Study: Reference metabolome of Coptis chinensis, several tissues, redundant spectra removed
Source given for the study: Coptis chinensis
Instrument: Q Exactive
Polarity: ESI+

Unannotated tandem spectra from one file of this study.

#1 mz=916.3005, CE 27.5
290.081 (93), 304.060 (92), 318.076 (120), 319.084 (529), 334.107 (999), 916.300 (492)

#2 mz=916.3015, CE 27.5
290.081 (99), 304.061 (99), 318.076 (124), 319.084 (564), 334.107 (999), 916.302 (445)

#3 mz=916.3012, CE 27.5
290.081 (88), 304.060 (86), 318.076 (120), 319.084 (548), 334.107 (999), 335.110 (39), 336.122 (35), 916.300 (500)

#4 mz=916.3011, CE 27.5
290.081 (96), 304.060 (87), 318.076 (133), 319.084 (549), 334.107 (999), 916.301 (461)

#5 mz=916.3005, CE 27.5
290.081 (98), 304.060 (78), 318.076 (124), 319.084 (576), 320.091 (84), 334.107 (999), 336.124 (51), 898.290 (31), 916.300 (587)

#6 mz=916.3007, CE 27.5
290.081 (98), 302.081 (31), 304.060 (89), 318.076 (137), 319.084 (540), 334.107 (999), 916.301 (444)

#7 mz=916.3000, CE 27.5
290.081 (103), 302.081 (32), 304.060 (97), 318.076 (120), 319.084 (585), 334.107 (999), 916.302 (504)

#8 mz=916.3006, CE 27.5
290.081 (100), 304.061 (77), 318.076 (131), 319.084 (549), 334.107 (999), 916.301 (475)

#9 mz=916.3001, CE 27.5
290.081 (100), 304.061 (80), 318.076 (123), 319.084 (514), 334.107 (999), 916.301 (485)

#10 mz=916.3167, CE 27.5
290.081 (116), 302.082 (32), 304.060 (103), 318.076 (136), 319.084 (565), 334.107 (999), 916.317 (578)

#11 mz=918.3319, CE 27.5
290.081 (108), 304.060 (88), 318.076 (141), 319.084 (586), 334.107 (999), 918.332 (657)

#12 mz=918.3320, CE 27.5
137.060 (59), 167.070 (49), 290.081 (100), 304.061 (86), 318.076 (123), 319.084 (555), 320.091 (88), 334.107 (999), 918.333 (792)

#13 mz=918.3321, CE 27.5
137.060 (65), 167.070 (54), 290.081 (93), 302.081 (33), 304.060 (82), 318.076 (111), 319.084 (559), 320.091 (85), 334.107 (999), 918.332 (742)

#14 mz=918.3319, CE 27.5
290.081 (108), 302.081 (33), 304.060 (98), 318.076 (129), 319.084 (583), 334.107 (999), 918.332 (689)

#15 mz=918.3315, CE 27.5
290.081 (109), 304.060 (99), 318.076 (138), 319.084 (630), 320.091 (51), 334.107 (999), 918.332 (747)

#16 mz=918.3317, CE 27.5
137.060 (61), 167.070 (47), 290.081 (92), 304.060 (98), 318.076 (123), 319.084 (600), 320.091 (75), 334.107 (999), 918.332 (737)

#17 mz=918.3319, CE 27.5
290.081 (117), 304.060 (103), 318.076 (140), 319.084 (618), 334.107 (999), 918.332 (662)

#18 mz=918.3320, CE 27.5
290.081 (98), 302.081 (33), 304.060 (101), 318.076 (116), 319.084 (528), 334.107 (999), 918.335 (686)

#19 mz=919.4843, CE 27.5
473.236 (77), 476.218 (32), 485.234 (167), 487.249 (23), 503.247 (89), 515.246 (140), 531.242 (206), 533.255 (298), 541.215 (20), 548.240 (22), 549.251 (60), 550.255 (23), 559.231 (134), 591.266 (22), 593.279 (104), 609.272 (69), 901.474 (412), 919.484 (999)

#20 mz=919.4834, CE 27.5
459.218 (59), 460.227 (35), 461.234 (35), 476.220 (21), 485.237 (112), 487.250 (31), 503.244 (61), 513.229 (28), 515.244 (88), 531.241 (140), 533.255 (410), 535.273 (63), 559.236 (61), 591.261 (60), 593.276 (259), 609.270 (30), 901.474 (234), 919.482 (999)

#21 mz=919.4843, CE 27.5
145.111 (27), 161.095 (23), 217.934 (29), 422.873 (27), 459.217 (64), 460.227 (62), 461.233 (139), 473.232 (101), 519.240 (30), 533.255 (640), 575.264 (39), 592.268 (33), 593.277 (474), 705.026 (33), 883.456 (39), 901.478 (353), 919.481 (999)

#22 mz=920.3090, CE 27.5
307.084 (99), 319.084 (55), 322.107 (999), 334.107 (98)

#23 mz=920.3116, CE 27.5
290.081 (113), 302.081 (33), 304.060 (104), 318.076 (159), 319.084 (606), 334.107 (999), 920.312 (545)

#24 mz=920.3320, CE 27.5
290.081 (90), 304.060 (84), 318.076 (116), 319.083 (496), 320.091 (67), 334.107 (999), 336.122 (73), 920.330 (576)

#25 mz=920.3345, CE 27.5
290.082 (85), 304.060 (73), 318.076 (114), 319.084 (500), 320.091 (66), 334.107 (999), 335.112 (39), 336.122 (78), 920.334 (591)

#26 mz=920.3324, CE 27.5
290.081 (86), 304.060 (82), 318.076 (115), 319.084 (526), 334.107 (999), 920.333 (551)

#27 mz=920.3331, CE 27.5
290.081 (90), 304.060 (84), 318.076 (118), 319.084 (512), 334.107 (999), 920.332 (516)

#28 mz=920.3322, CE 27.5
290.081 (94), 302.081 (31), 304.060 (83), 318.076 (123), 319.084 (526), 334.107 (999), 920.333 (496)

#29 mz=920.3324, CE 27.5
290.081 (86), 304.060 (82), 318.076 (115), 319.084 (526), 334.107 (999), 920.333 (551)

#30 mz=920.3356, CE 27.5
290.081 (92), 304.060 (76), 318.077 (118), 319.084 (524), 320.091 (157), 321.097 (70), 334.107 (999), 335.110 (51), 336.123 (654), 920.336 (717)

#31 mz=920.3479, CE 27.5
292.097 (94), 306.077 (37), 320.091 (181), 321.099 (277), 336.123 (999), 920.347 (162)

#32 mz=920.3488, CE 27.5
292.097 (102), 306.076 (79), 319.083 (57), 320.091 (134), 321.099 (277), 334.108 (92), 335.112 (33), 336.123 (999), 920.341 (295)

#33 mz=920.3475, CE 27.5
292.097 (81), 306.076 (35), 319.083 (49), 320.092 (208), 321.100 (278), 334.108 (124), 335.112 (48), 336.123 (999), 338.139 (36), 920.347 (225)

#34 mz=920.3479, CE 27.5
292.097 (94), 306.077 (37), 320.091 (181), 321.099 (277), 336.123 (999), 920.347 (162)

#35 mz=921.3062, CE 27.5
290.081 (88), 304.060 (72), 318.076 (111), 319.084 (549), 334.107 (999), 921.307 (639)

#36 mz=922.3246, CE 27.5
320.092 (999), 336.122 (68), 922.329 (207)

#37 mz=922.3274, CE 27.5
292.097 (55), 320.092 (999), 321.099 (52), 336.123 (226), 922.328 (185)

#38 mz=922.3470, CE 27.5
290.081 (86), 292.098 (46), 304.060 (77), 318.076 (116), 319.084 (554), 320.090 (130), 321.098 (116), 334.107 (999), 335.111 (109), 336.122 (400), 922.348 (824)

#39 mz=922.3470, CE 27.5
290.081 (86), 292.098 (46), 304.060 (77), 318.076 (116), 319.084 (554), 320.090 (130), 321.098 (116), 334.107 (999), 335.111 (109), 336.122 (400), 922.348 (824)

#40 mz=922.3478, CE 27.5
292.097 (73), 319.083 (32), 320.091 (154), 321.099 (233), 334.107 (63), 335.112 (52), 336.123 (999), 922.348 (454)

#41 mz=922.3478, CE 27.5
292.097 (73), 319.083 (32), 320.091 (154), 321.099 (233), 334.107 (63), 335.112 (52), 336.123 (999), 922.348 (454)

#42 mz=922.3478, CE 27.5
292.097 (73), 319.083 (32), 320.091 (154), 321.099 (233), 334.107 (63), 335.112 (52), 336.123 (999), 922.348 (454)

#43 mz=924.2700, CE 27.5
290.081 (103), 302.081 (31), 304.060 (115), 318.076 (146), 319.084 (596), 334.107 (999), 338.138 (41), 700.202 (33), 924.267 (505)

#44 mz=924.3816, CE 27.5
294.112 (68), 308.128 (118), 319.084 (45), 322.107 (127), 334.107 (72), 336.123 (169), 337.131 (306), 352.154 (999), 924.378 (233)

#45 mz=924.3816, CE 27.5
294.112 (68), 308.128 (118), 319.084 (45), 322.107 (127), 334.107 (72), 336.123 (169), 337.131 (306), 352.154 (999), 924.378 (233)

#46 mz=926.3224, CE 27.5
290.081 (102), 304.060 (89), 318.076 (136), 319.084 (590), 334.107 (999), 926.322 (651)

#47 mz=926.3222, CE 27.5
290.081 (87), 302.082 (33), 304.060 (87), 318.076 (125), 319.084 (553), 334.107 (999), 926.322 (580)

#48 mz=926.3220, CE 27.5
290.081 (86), 304.060 (86), 318.076 (117), 319.084 (544), 334.107 (999), 926.321 (629)

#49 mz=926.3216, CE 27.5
290.081 (108), 304.061 (94), 318.076 (141), 319.084 (603), 334.107 (999), 926.322 (651)

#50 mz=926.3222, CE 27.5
290.081 (112), 304.060 (94), 318.076 (125), 319.084 (554), 320.092 (111), 334.107 (999), 926.323 (504)

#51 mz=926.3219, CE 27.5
290.081 (106), 304.060 (98), 318.076 (149), 319.084 (568), 320.087 (39), 334.107 (999), 335.110 (52), 926.321 (602)

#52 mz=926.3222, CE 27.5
290.081 (108), 302.081 (31), 304.060 (104), 318.076 (128), 319.084 (623), 334.107 (999), 926.322 (628)

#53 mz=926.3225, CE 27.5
290.081 (97), 304.060 (95), 318.076 (135), 319.084 (592), 334.107 (999), 926.323 (625)

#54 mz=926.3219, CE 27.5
290.081 (111), 304.060 (87), 318.076 (124), 319.084 (540), 320.092 (84), 334.107 (999), 926.322 (519)

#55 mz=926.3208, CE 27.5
319.084 (140), 320.092 (999), 334.107 (302)

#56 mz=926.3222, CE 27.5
292.097 (35), 320.092 (999), 926.322 (120)

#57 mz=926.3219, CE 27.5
292.096 (32), 320.092 (999), 926.324 (38)

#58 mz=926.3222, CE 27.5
320.092 (999), 926.313 (33)

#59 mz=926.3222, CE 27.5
290.081 (104), 304.060 (99), 318.076 (142), 319.084 (569), 334.107 (999), 926.322 (605)

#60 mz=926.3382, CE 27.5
292.096 (35), 320.092 (999)

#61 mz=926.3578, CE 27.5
290.081 (84), 304.060 (77), 318.076 (103), 319.084 (490), 334.107 (999), 926.359 (474)

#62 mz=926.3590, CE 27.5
290.081 (86), 292.096 (34), 304.060 (61), 318.076 (113), 319.084 (446), 320.092 (728), 334.107 (999), 926.352 (588)

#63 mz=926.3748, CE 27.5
290.081 (80), 304.060 (81), 318.076 (102), 319.084 (410), 334.107 (999), 926.373 (32)

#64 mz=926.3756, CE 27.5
290.081 (80), 304.060 (72), 318.076 (106), 319.084 (410), 334.107 (999), 926.376 (32)

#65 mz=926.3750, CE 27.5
290.081 (84), 304.060 (75), 318.076 (108), 319.084 (420), 334.107 (999)

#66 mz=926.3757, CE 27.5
290.081 (82), 304.060 (81), 318.076 (105), 319.084 (420), 334.107 (999), 926.375 (35)

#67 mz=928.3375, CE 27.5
307.084 (125), 322.107 (999), 928.338 (70)

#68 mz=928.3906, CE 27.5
292.097 (91), 320.092 (98), 321.100 (271), 336.123 (999)

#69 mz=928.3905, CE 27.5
292.097 (94), 320.091 (95), 321.099 (271), 336.123 (999)

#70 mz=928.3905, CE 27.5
292.097 (87), 320.091 (107), 321.099 (273), 334.108 (33), 335.111 (32), 336.123 (999)

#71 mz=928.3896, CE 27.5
292.097 (84), 320.091 (111), 321.099 (250), 334.107 (48), 335.111 (47), 336.123 (999)

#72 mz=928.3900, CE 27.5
292.097 (80), 320.091 (109), 321.099 (271), 334.107 (39), 335.111 (39), 336.123 (999)

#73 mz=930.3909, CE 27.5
290.081 (71), 304.060 (62), 318.076 (101), 319.084 (495), 334.107 (999), 336.122 (32), 930.391 (505)

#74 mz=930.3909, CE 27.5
290.081 (71), 304.060 (62), 318.076 (101), 319.084 (495), 334.107 (999), 336.122 (32), 930.391 (505)
